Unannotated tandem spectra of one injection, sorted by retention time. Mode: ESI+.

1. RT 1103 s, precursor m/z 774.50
	184.072: 502
	185.077: 49
	735.483: 53
	736.483: 54
	752.517: 701
	753.515: 426
	754.521: 164
	756.549: 82
	758.212: 51
	758.572: 1000
	759.573: 532
	760.584: 313
	761.580: 110
	770.516: 57

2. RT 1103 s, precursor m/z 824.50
	184.074: 211
	804.558: 162
	806.573: 342
	807.563: 265
	808.591: 404
	809.588: 186
	810.605: 337
	811.530: 492
	812.544: 210
	817.479: 1000
	818.480: 496
	819.488: 190
	820.520: 645
	821.544: 304

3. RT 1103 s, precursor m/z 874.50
	560.312: 316
	618.458: 197
	664.452: 172
	678.392: 181
	852.464: 185
	854.547: 203
	856.608: 204
	858.504: 343
	861.502: 1000
	862.507: 766
	863.426: 158
	863.555: 223
	869.094: 260
	872.553: 244

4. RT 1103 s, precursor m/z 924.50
	634.422: 219
	810.322: 248
	866.231: 231
	905.427: 248
	905.510: 1000
	906.540: 413
	907.533: 349
	910.487: 549
	912.579: 224
	913.465: 239
	919.437: 377
	921.501: 315
	921.604: 240
	922.002: 239

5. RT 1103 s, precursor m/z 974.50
	560.312: 896
	846.220: 704
	902.182: 689
	952.562: 746
	957.568: 915
	958.173: 840
	958.519: 753
	960.587: 630
	961.507: 1000
	962.165: 712
	962.606: 758
	964.280: 751
	971.488: 966
	972.677: 761

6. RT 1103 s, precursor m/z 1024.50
	534.303: 521
	560.319: 1000
	960.106: 479
	1001.496: 517
	1002.367: 456
	1002.655: 521
	1004.416: 518
	1004.667: 647
	1008.466: 490
	1008.906: 584
	1012.574: 457
	1016.520: 391
	1018.514: 521
	1020.715: 523

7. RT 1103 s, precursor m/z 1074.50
	560.297: 604
	561.319: 529
	1050.449: 615
	1053.555: 969
	1055.678: 479
	1060.356: 620
	1060.847: 618
	1061.632: 1000
	1063.479: 520
	1063.549: 552
	1066.733: 620
	1067.282: 551
	1067.508: 521
	1070.764: 417

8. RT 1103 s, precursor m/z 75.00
	51.025: 41
	52.027: 38
	53.003: 151
	55.052: 100
	56.050: 43
	57.053: 43
	59.050: 1000
	60.050: 72
	61.031: 79
	65.040: 50
	69.045: 208
	70.067: 40
	72.083: 37
	73.066: 53

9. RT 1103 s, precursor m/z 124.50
	58.064: 401
	59.048: 261
	59.071: 185
	65.038: 124
	70.064: 80
	72.081: 107
	73.064: 158
	91.055: 94
	93.059: 85
	114.090: 84
	118.086: 1000
	119.087: 100
	121.027: 168
	122.096: 79

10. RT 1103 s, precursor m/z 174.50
	91.054: 151
	105.071: 167
	115.053: 192
	121.030: 233
	133.065: 259
	135.044: 416
	149.024: 498
	158.100: 189
	158.154: 1000
	162.110: 323
	163.041: 154
	163.127: 154
	165.068: 257
	170.096: 174

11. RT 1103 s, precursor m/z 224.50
	112.892: 223
	145.100: 236
	149.022: 987
	159.065: 492
	165.057: 283
	175.146: 231
	177.125: 253
	193.123: 285
	204.146: 218
	205.158: 1000
	206.161: 296
	217.105: 288
	219.176: 364
	220.179: 297

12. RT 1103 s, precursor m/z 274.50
	57.070: 61
	89.060: 38
	107.072: 48
	121.030: 40
	149.024: 1000
	150.028: 101
	191.084: 53
	205.087: 86
	247.228: 99
	253.216: 45
	256.301: 111
	257.193: 35
	259.201: 35
	270.314: 55

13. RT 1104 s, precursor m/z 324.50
	89.058: 256
	133.085: 170
	147.079: 356
	151.096: 426
	163.076: 136
	195.124: 126
	291.250: 1000
	292.254: 257
	304.299: 418
	305.212: 104
	305.304: 96
	313.238: 190
	317.114: 87
	317.206: 207

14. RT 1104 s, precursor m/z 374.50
	89.060: 202
	133.087: 350
	149.025: 159
	163.076: 290
	177.114: 125
	195.124: 197
	229.218: 92
	233.156: 141
	239.150: 132
	335.283: 1000
	336.285: 287
	357.263: 171
	365.142: 80
	371.110: 76

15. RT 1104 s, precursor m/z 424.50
	89.058: 92
	133.084: 204
	177.111: 96
	283.173: 158
	375.289: 91
	401.287: 166
	407.270: 105
	407.338: 119
	409.276: 137
	414.271: 81
	417.261: 1000
	418.262: 300
	419.264: 143
	421.251: 139

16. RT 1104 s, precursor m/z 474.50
	104.107: 169
	133.085: 162
	184.074: 423
	341.020: 255
	363.311: 129
	429.090: 140
	445.119: 236
	451.364: 327
	461.290: 1000
	462.292: 259
	463.287: 192
	465.354: 220
	467.360: 510
	468.381: 435

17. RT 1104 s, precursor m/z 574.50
	184.072: 243
	227.200: 201
	489.320: 462
	490.317: 165
	495.386: 210
	512.416: 616
	513.418: 231
	539.381: 143
	554.358: 128
	556.428: 147
	560.313: 611
	561.316: 362
	563.207: 213
	572.372: 1000

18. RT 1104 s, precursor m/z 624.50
	227.199: 320
	355.069: 641
	533.342: 726
	556.445: 375
	607.225: 776
	609.237: 238
	610.186: 950
	610.327: 347
	611.187: 715
	611.330: 237
	612.181: 426
	616.176: 1000
	617.176: 318
	621.357: 729

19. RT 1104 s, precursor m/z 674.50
	429.092: 170
	577.370: 159
	616.174: 248
	647.437: 174
	648.438: 116
	651.260: 380
	652.404: 101
	653.260: 105
	664.463: 1000
	665.389: 438
	665.463: 426
	666.382: 129
	666.463: 153
	667.385: 127

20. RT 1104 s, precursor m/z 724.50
	133.087: 37
	184.075: 105
	691.466: 139
	692.471: 62
	706.537: 43
	708.494: 1000
	709.397: 52
	709.495: 506
	710.428: 66
	710.498: 174
	711.419: 36
	714.446: 35
	718.372: 42
	722.465: 45

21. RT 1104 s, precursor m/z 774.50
	184.074: 524
	735.500: 71
	736.498: 51
	737.463: 59
	752.522: 540
	753.450: 59
	753.520: 263
	754.526: 111
	757.560: 63
	758.577: 1000
	759.581: 433
	760.588: 295
	761.589: 102
	772.542: 72

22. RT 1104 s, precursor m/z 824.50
	184.074: 232
	804.553: 173
	806.576: 458
	807.569: 181
	808.581: 421
	810.611: 363
	811.526: 562
	812.526: 280
	817.476: 1000
	818.482: 358
	819.479: 332
	820.530: 538
	821.549: 271
	822.536: 179

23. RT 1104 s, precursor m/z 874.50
	518.312: 198
	560.302: 280
	607.237: 224
	674.410: 272
	798.540: 176
	859.438: 285
	861.483: 1000
	862.498: 574
	863.503: 388
	864.526: 317
	865.472: 163
	868.509: 204
	870.565: 204
	871.442: 225

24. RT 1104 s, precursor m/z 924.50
	560.300: 1000
	561.304: 540
	616.169: 625
	766.314: 542
	768.292: 543
	884.218: 581
	901.538: 662
	905.499: 586
	906.922: 633
	907.318: 587
	909.277: 634
	911.555: 586
	913.350: 541
	913.586: 540

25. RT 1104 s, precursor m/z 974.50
	472.573: 466
	560.318: 878
	616.172: 574
	920.204: 673
	951.569: 660
	952.786: 612
	956.559: 637
	959.484: 762
	960.148: 1000
	963.634: 563
	963.899: 611
	964.329: 868
	965.321: 614
	971.553: 461

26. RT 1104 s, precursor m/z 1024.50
	518.299: 505
	560.313: 602
	958.168: 782
	1002.448: 1000
	1003.620: 534
	1004.550: 601
	1005.665: 910
	1011.163: 536
	1013.418: 574
	1014.624: 671
	1017.563: 604
	1017.683: 641
	1019.488: 538
	1022.530: 539

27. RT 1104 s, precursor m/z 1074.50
	534.301: 375
	560.322: 344
	561.321: 594
	1051.502: 417
	1052.996: 395
	1055.527: 366
	1056.986: 366
	1058.086: 471
	1060.628: 527
	1062.844: 629
	1064.469: 1000
	1067.549: 344
	1069.437: 684
	1070.868: 478

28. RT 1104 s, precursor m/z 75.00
	53.001: 88
	53.037: 58
	55.057: 28
	56.051: 92
	59.051: 1000
	60.045: 101
	60.082: 45
	61.027: 55
	69.044: 111
	70.065: 59
	72.082: 57
	73.083: 35

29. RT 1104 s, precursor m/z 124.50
	58.063: 553
	59.048: 386
	59.072: 168
	65.038: 193
	72.080: 121
	73.063: 178
	77.036: 124
	79.051: 100
	91.052: 102
	93.059: 82
	109.074: 102
	118.085: 1000
	121.027: 152
	122.098: 135

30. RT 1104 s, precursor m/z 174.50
	67.053: 116
	91.054: 162
	119.082: 107
	135.044: 449
	135.084: 109
	135.104: 128
	141.082: 108
	149.023: 459
	152.144: 140
	158.098: 115
	158.153: 1000
	162.114: 120
	163.039: 131
	170.098: 128

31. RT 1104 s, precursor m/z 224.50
	57.070: 270
	77.039: 206
	141.002: 206
	145.102: 217
	149.024: 1000
	150.032: 203
	159.067: 382
	165.058: 227
	205.160: 958
	207.170: 233
	217.107: 396
	219.172: 251
	220.181: 432
	222.114: 274

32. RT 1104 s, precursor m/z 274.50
	57.070: 67
	89.060: 49
	107.070: 67
	121.030: 35
	133.097: 39
	149.024: 1000
	150.026: 123
	151.101: 61
	191.085: 63
	201.050: 36
	205.088: 74
	247.231: 92
	256.300: 122
	270.316: 77

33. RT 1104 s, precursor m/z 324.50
	57.069: 186
	71.086: 143
	89.060: 447
	91.052: 186
	112.894: 206
	119.083: 156
	133.087: 387
	147.079: 530
	151.097: 562
	163.079: 153
	291.253: 1000
	292.255: 266
	304.301: 441
	309.208: 154

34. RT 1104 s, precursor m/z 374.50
	89.058: 252
	133.086: 314
	149.022: 208
	163.073: 189
	177.112: 124
	195.123: 178
	229.216: 108
	233.154: 114
	239.152: 181
	335.280: 1000
	336.284: 280
	355.229: 113
	357.264: 143
	365.272: 105

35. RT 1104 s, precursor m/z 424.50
	89.058: 123
	133.086: 171
	177.115: 117
	221.154: 87
	279.233: 107
	283.175: 149
	375.288: 93
	391.288: 80
	393.300: 88
	401.291: 143
	411.315: 92
	417.262: 1000
	418.264: 285
	419.262: 239

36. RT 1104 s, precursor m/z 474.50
	104.105: 140
	133.086: 178
	177.112: 122
	184.073: 411
	341.016: 186
	445.119: 137
	451.363: 270
	461.287: 1000
	462.288: 266
	463.283: 242
	465.354: 247
	467.356: 530
	468.376: 415
	469.385: 127

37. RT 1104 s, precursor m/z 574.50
	184.072: 212
	227.198: 145
	489.317: 363
	495.386: 220
	512.415: 604
	513.415: 181
	539.381: 195
	556.429: 258
	560.307: 712
	561.311: 360
	562.310: 134
	563.197: 226
	571.334: 208
	572.370: 1000

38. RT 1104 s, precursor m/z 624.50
	227.202: 322
	355.073: 499
	533.350: 803
	556.442: 624
	600.428: 284
	605.370: 275
	607.231: 666
	610.185: 753
	610.331: 580
	611.185: 475
	612.189: 317
	616.181: 954
	617.180: 454
	621.358: 1000

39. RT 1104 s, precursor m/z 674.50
	133.085: 65
	277.215: 73
	429.090: 80
	577.371: 140
	616.179: 151
	647.431: 146
	648.449: 77
	651.257: 258
	652.283: 82
	653.266: 74
	664.462: 1000
	665.366: 73
	665.465: 513
	666.438: 281

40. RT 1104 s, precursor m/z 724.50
	133.085: 33
	177.112: 35
	184.072: 101
	277.216: 42
	691.455: 111
	692.468: 57
	706.545: 38
	708.491: 1000
	709.409: 84
	709.494: 428
	710.499: 138
	711.422: 29
	713.432: 25
	718.429: 33

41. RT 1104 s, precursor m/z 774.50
	184.073: 547
	735.487: 83
	737.455: 64
	752.516: 854
	753.445: 118
	753.520: 335
	754.520: 187
	756.555: 50
	758.216: 65
	758.575: 1000
	759.577: 582
	760.583: 396
	761.593: 97
	770.506: 86

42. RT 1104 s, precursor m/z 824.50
	184.072: 255
	804.538: 221
	806.563: 309
	807.576: 287
	808.577: 355
	810.597: 223
	811.520: 618
	812.518: 342
	813.515: 247
	817.469: 1000
	818.475: 547
	819.486: 155
	820.516: 652
	821.517: 256

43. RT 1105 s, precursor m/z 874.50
	560.311: 202
	616.172: 131
	678.403: 132
	853.457: 129
	854.522: 153
	857.492: 190
	861.488: 1000
	862.496: 411
	863.513: 304
	864.504: 167
	865.499: 149
	868.519: 107
	869.530: 180
	872.561: 294

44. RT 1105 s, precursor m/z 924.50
	694.398: 457
	752.331: 523
	901.536: 691
	905.523: 788
	906.539: 859
	908.270: 522
	908.506: 1000
	910.529: 476
	912.549: 476
	915.340: 477
	916.585: 576
	918.617: 457
	922.013: 816
	924.510: 527

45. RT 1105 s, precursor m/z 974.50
	560.326: 587
	561.329: 583
	900.227: 429
	902.184: 1000
	950.535: 469
	954.054: 645
	954.536: 497
	956.987: 585
	958.562: 646
	959.185: 443
	960.190: 532
	970.560: 471
	972.144: 417
	972.641: 744

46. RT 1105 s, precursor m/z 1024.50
	112.896: 482
	560.303: 1000
	676.395: 455
	1000.435: 489
	1000.578: 646
	1000.962: 582
	1003.467: 713
	1008.585: 881
	1010.706: 584
	1011.635: 520
	1014.667: 689
	1014.825: 585
	1017.534: 558
	1021.219: 522

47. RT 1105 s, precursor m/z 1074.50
	560.303: 675
	820.517: 438
	910.262: 464
	1051.047: 566
	1053.365: 567
	1054.328: 921
	1054.622: 643
	1060.558: 463
	1061.572: 498
	1066.593: 570
	1068.322: 681
	1069.608: 500
	1070.629: 1000
	1070.859: 719

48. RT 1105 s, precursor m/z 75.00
	50.015: 28
	51.021: 43
	53.001: 189
	53.040: 36
	55.055: 44
	56.049: 90
	58.066: 31
	59.049: 1000
	60.052: 71
	61.037: 96
	69.044: 116
	70.063: 75
	72.046: 67
	72.080: 34

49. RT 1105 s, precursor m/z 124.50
	58.064: 973
	59.048: 656
	59.071: 305
	65.038: 391
	72.080: 187
	73.064: 230
	77.037: 189
	81.067: 150
	91.054: 187
	107.071: 147
	118.085: 1000
	119.083: 167
	121.029: 162
	122.096: 162

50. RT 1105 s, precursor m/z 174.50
	55.054: 167
	77.039: 245
	91.054: 173
	93.060: 222
	107.048: 164
	115.055: 229
	117.063: 217
	135.044: 386
	149.023: 396
	158.098: 249
	158.153: 1000
	159.161: 167
	169.082: 166
	170.102: 228

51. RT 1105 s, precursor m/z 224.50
	129.068: 224
	141.001: 229
	149.024: 1000
	158.026: 215
	159.065: 595
	165.055: 301
	177.055: 341
	193.122: 320
	205.160: 885
	214.090: 223
	217.109: 296
	219.176: 341
	220.183: 502
	222.115: 233

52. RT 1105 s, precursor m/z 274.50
	57.070: 63
	67.055: 36
	81.071: 40
	89.060: 41
	107.069: 72
	121.028: 68
	149.023: 1000
	150.026: 127
	191.085: 65
	201.047: 37
	205.086: 43
	247.229: 72
	256.300: 73
	270.315: 57

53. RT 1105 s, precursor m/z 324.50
	89.059: 227
	112.893: 94
	133.084: 248
	147.079: 326
	151.096: 410
	163.075: 128
	277.218: 93
	291.250: 1000
	292.254: 227
	304.300: 313
	305.304: 102
	313.234: 197
	317.116: 124
	317.210: 120

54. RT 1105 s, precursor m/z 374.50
	57.070: 96
	89.059: 290
	133.085: 333
	149.021: 166
	163.074: 196
	177.110: 135
	195.119: 239
	239.147: 213
	335.278: 1000
	336.282: 272
	355.220: 131
	357.259: 193
	365.140: 94
	365.260: 100

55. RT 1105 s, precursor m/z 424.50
	89.058: 134
	133.086: 207
	177.115: 80
	221.152: 110
	279.233: 178
	283.177: 81
	357.269: 83
	391.284: 95
	401.290: 189
	407.284: 125
	411.313: 88
	417.265: 1000
	418.267: 365
	419.261: 113

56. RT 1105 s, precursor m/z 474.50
	104.107: 140
	133.086: 167
	184.075: 398
	341.019: 183
	445.120: 180
	451.364: 391
	453.217: 120
	461.290: 1000
	462.293: 320
	463.295: 180
	465.360: 259
	467.359: 523
	468.380: 381
	469.390: 122

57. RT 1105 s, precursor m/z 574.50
	184.074: 207
	227.200: 177
	489.317: 434
	495.386: 311
	512.416: 719
	513.415: 268
	539.386: 180
	556.435: 281
	560.313: 654
	561.319: 378
	563.203: 217
	563.334: 166
	571.334: 189
	572.371: 1000

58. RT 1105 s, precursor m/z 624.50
	227.202: 400
	355.070: 725
	533.347: 1000
	534.349: 298
	556.442: 884
	557.447: 329
	607.234: 590
	610.179: 750
	610.329: 430
	611.188: 686
	612.182: 411
	616.178: 851
	617.183: 334
	621.361: 751

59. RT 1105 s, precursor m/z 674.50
	429.088: 70
	577.369: 173
	600.471: 94
	616.183: 153
	647.437: 145
	648.449: 56
	651.255: 188
	653.261: 55
	664.467: 1000
	665.379: 153
	665.467: 446
	666.395: 69
	666.478: 117
	667.380: 78

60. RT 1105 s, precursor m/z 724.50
	133.088: 36
	184.073: 115
	579.348: 38
	621.395: 49
	691.458: 134
	692.472: 62
	701.393: 36
	708.489: 1000
	709.415: 72
	709.492: 502
	710.435: 51
	710.497: 127
	711.426: 55
	713.451: 46

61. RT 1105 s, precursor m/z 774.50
	184.073: 540
	185.074: 46
	752.520: 567
	753.521: 281
	754.531: 74
	756.550: 61
	758.222: 74
	758.569: 1000
	759.237: 48
	759.571: 538
	760.221: 41
	760.581: 341
	761.593: 124
	770.509: 42

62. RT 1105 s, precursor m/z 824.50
	184.073: 364
	806.564: 565
	807.581: 385
	808.584: 445
	809.589: 286
	810.596: 264
	811.519: 538
	812.533: 373
	817.469: 1000
	818.482: 428
	819.479: 215
	820.532: 751
	821.525: 459
	822.536: 270

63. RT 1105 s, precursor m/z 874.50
	562.480: 230
	616.183: 220
	676.430: 210
	852.520: 448
	854.533: 342
	856.551: 259
	857.557: 437
	859.669: 212
	861.506: 1000
	862.503: 381
	863.506: 261
	864.522: 628
	870.513: 344
	872.547: 226

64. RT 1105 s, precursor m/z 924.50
	560.318: 724
	768.327: 482
	886.215: 388
	905.523: 1000
	906.314: 395
	906.547: 738
	907.527: 672
	909.520: 477
	912.499: 509
	913.914: 458
	914.505: 445
	916.572: 445
	917.470: 412
	918.448: 430

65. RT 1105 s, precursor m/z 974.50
	560.319: 695
	694.363: 668
	900.211: 667
	951.582: 750
	953.573: 747
	954.204: 816
	954.607: 621
	956.174: 622
	958.160: 939
	962.607: 660
	963.060: 811
	965.542: 875
	966.275: 1000
	974.505: 666

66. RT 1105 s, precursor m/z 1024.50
	560.311: 717
	561.334: 474
	594.291: 548
	617.170: 497
	1001.588: 949
	1003.453: 475
	1003.674: 871
	1005.503: 634
	1005.897: 634
	1009.595: 721
	1010.915: 636
	1011.126: 638
	1014.366: 1000
	1022.526: 640

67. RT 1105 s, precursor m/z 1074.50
	676.445: 530
	962.162: 554
	1050.574: 661
	1051.391: 579
	1053.176: 662
	1053.581: 579
	1054.614: 790
	1057.628: 581
	1059.420: 747
	1063.120: 880
	1064.585: 755
	1065.874: 749
	1067.585: 500
	1068.476: 1000

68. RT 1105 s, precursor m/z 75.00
	51.022: 29
	53.001: 98
	53.039: 104
	56.048: 43
	57.064: 37
	58.028: 38
	58.866: 99
	59.049: 1000
	60.051: 106
	60.081: 91
	61.035: 118
	68.053: 44
	69.045: 179
	70.063: 45

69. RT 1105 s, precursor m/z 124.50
	58.066: 525
	59.049: 392
	59.073: 201
	61.064: 82
	65.038: 203
	72.082: 164
	73.063: 134
	109.010: 114
	115.058: 103
	118.088: 1000
	119.092: 83
	121.028: 100
	121.090: 132
	122.097: 93

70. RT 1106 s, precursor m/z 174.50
	59.048: 236
	91.053: 269
	105.069: 306
	107.047: 327
	107.083: 203
	130.069: 320
	135.041: 357
	135.101: 308
	149.023: 537
	158.097: 450
	158.154: 1000
	162.111: 318
	170.096: 201
	172.094: 305

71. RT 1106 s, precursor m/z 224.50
	57.069: 261
	73.064: 214
	149.022: 997
	159.064: 426
	165.058: 317
	205.156: 1000
	207.168: 205
	211.204: 300
	217.108: 235
	217.184: 242
	219.173: 333
	220.183: 308
	221.127: 200
	222.112: 283

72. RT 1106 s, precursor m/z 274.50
	57.069: 59
	89.057: 35
	107.070: 42
	121.029: 35
	135.116: 39
	149.023: 1000
	150.027: 94
	191.087: 39
	205.085: 61
	247.227: 65
	253.217: 36
	256.300: 90
	269.209: 40
	270.318: 43

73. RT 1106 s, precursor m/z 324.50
	89.059: 265
	112.895: 108
	133.086: 245
	147.080: 402
	151.094: 479
	212.241: 111
	291.250: 1000
	292.253: 167
	304.296: 371
	307.178: 99
	309.201: 112
	313.230: 177
	317.108: 105
	317.207: 166

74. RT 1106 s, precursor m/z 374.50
	89.059: 224
	133.085: 286
	149.023: 158
	163.074: 137
	177.111: 101
	195.121: 230
	229.215: 88
	233.151: 70
	239.147: 136
	335.280: 1000
	336.283: 298
	355.224: 76
	357.263: 129
	365.276: 84

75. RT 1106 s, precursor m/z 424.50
	89.060: 99
	133.087: 182
	177.113: 88
	279.233: 248
	283.176: 108
	401.192: 95
	401.293: 177
	402.288: 84
	407.280: 140
	408.281: 104
	411.313: 83
	417.265: 1000
	418.267: 216
	419.261: 153

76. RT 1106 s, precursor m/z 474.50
	133.087: 157
	147.066: 175
	184.074: 452
	341.020: 309
	429.089: 166
	445.125: 167
	451.362: 376
	461.292: 1000
	462.293: 299
	463.297: 263
	465.354: 254
	467.286: 141
	467.360: 470
	468.386: 335

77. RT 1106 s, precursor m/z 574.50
	184.072: 181
	227.202: 178
	489.320: 359
	495.386: 266
	512.418: 720
	513.418: 224
	539.396: 184
	556.437: 344
	560.313: 576
	561.316: 383
	563.201: 197
	563.337: 158
	571.347: 196
	572.372: 1000

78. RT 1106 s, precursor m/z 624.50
	355.069: 562
	533.345: 776
	556.441: 1000
	557.444: 322
	607.230: 583
	610.185: 708
	610.322: 460
	611.189: 499
	612.186: 392
	616.177: 779
	617.183: 414
	620.437: 597
	621.368: 664
	622.431: 398

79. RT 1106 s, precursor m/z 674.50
	577.365: 147
	600.465: 83
	616.175: 154
	647.425: 179
	648.425: 99
	651.253: 213
	653.258: 65
	663.420: 54
	664.462: 1000
	665.389: 104
	665.464: 419
	666.390: 57
	666.468: 150
	671.438: 54

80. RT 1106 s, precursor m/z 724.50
	133.084: 38
	184.073: 127
	621.394: 56
	622.398: 53
	691.464: 149
	692.474: 52
	702.383: 57
	708.491: 1000
	709.490: 589
	710.420: 39
	710.495: 130
	711.412: 59
	711.490: 49
	713.436: 68

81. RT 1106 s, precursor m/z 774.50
	184.072: 660
	185.075: 94
	735.499: 53
	752.514: 463
	753.516: 352
	754.521: 103
	756.545: 64
	758.222: 51
	758.569: 1000
	759.573: 534
	760.579: 328
	761.579: 170
	768.558: 73
	771.507: 51

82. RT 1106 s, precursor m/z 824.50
	184.075: 421
	804.549: 251
	806.576: 474
	807.579: 431
	808.584: 529
	809.580: 258
	810.601: 657
	811.515: 997
	812.527: 445
	817.479: 1000
	818.472: 687
	819.474: 260
	820.523: 987
	822.549: 362

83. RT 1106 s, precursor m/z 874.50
	560.302: 372
	662.440: 276
	708.476: 285
	852.497: 287
	855.499: 287
	856.478: 249
	858.593: 263
	859.488: 303
	861.496: 1000
	862.489: 317
	863.505: 304
	864.506: 515
	867.617: 263
	872.530: 264

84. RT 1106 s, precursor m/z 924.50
	560.301: 560
	588.472: 528
	766.289: 648
	904.477: 886
	905.530: 1000
	906.279: 630
	906.513: 787
	908.397: 522
	910.424: 523
	913.498: 553
	917.511: 525
	917.982: 525
	921.487: 557
	922.029: 790

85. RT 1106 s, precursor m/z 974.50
	616.180: 955
	618.474: 686
	692.369: 728
	698.358: 728
	950.554: 886
	952.563: 735
	954.523: 702
	960.134: 779
	961.563: 594
	962.630: 1000
	968.312: 667
	968.543: 667
	971.442: 594
	972.624: 594

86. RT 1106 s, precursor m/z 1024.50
	560.314: 583
	616.177: 587
	958.179: 605
	1002.642: 928
	1006.501: 434
	1009.575: 375
	1010.514: 376
	1010.604: 373
	1011.525: 622
	1015.013: 561
	1016.590: 1000
	1017.650: 377
	1020.570: 562
	1021.647: 376

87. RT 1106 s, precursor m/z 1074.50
	548.310: 413
	560.299: 363
	946.200: 539
	1052.494: 710
	1056.624: 569
	1060.399: 431
	1060.550: 642
	1064.389: 1000
	1064.609: 643
	1067.232: 572
	1067.598: 541
	1069.404: 899
	1070.618: 501
	1072.569: 860

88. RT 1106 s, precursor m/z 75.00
	51.023: 43
	53.003: 111
	53.038: 43
	55.053: 89
	58.062: 40
	59.050: 1000
	60.050: 94
	60.080: 53
	61.030: 131
	65.040: 55
	69.046: 176
	70.064: 50
	72.041: 73
	72.076: 33

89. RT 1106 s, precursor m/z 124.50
	58.066: 417
	59.050: 414
	59.073: 165
	65.038: 144
	72.081: 87
	91.054: 112
	93.058: 78
	108.080: 113
	109.015: 91
	114.092: 122
	115.054: 88
	117.071: 90
	118.088: 1000
	121.028: 184

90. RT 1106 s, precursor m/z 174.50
	91.056: 174
	102.093: 204
	105.072: 186
	107.050: 170
	133.065: 200
	135.043: 477
	149.025: 427
	151.106: 292
	158.099: 225
	158.155: 1000
	160.090: 187
	162.113: 326
	163.043: 188
	170.102: 266

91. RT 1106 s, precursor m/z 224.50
	57.068: 170
	73.062: 176
	111.115: 179
	149.021: 1000
	158.027: 175
	159.065: 360
	165.056: 203
	205.157: 784
	207.160: 245
	211.200: 180
	217.107: 224
	219.173: 298
	220.180: 414
	222.110: 217

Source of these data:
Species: Homo sapiens
Mass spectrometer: TripleTOF 5600+
Material: serum
Method: SWATH positive mode
Clinical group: NASH without carcinoma
Project: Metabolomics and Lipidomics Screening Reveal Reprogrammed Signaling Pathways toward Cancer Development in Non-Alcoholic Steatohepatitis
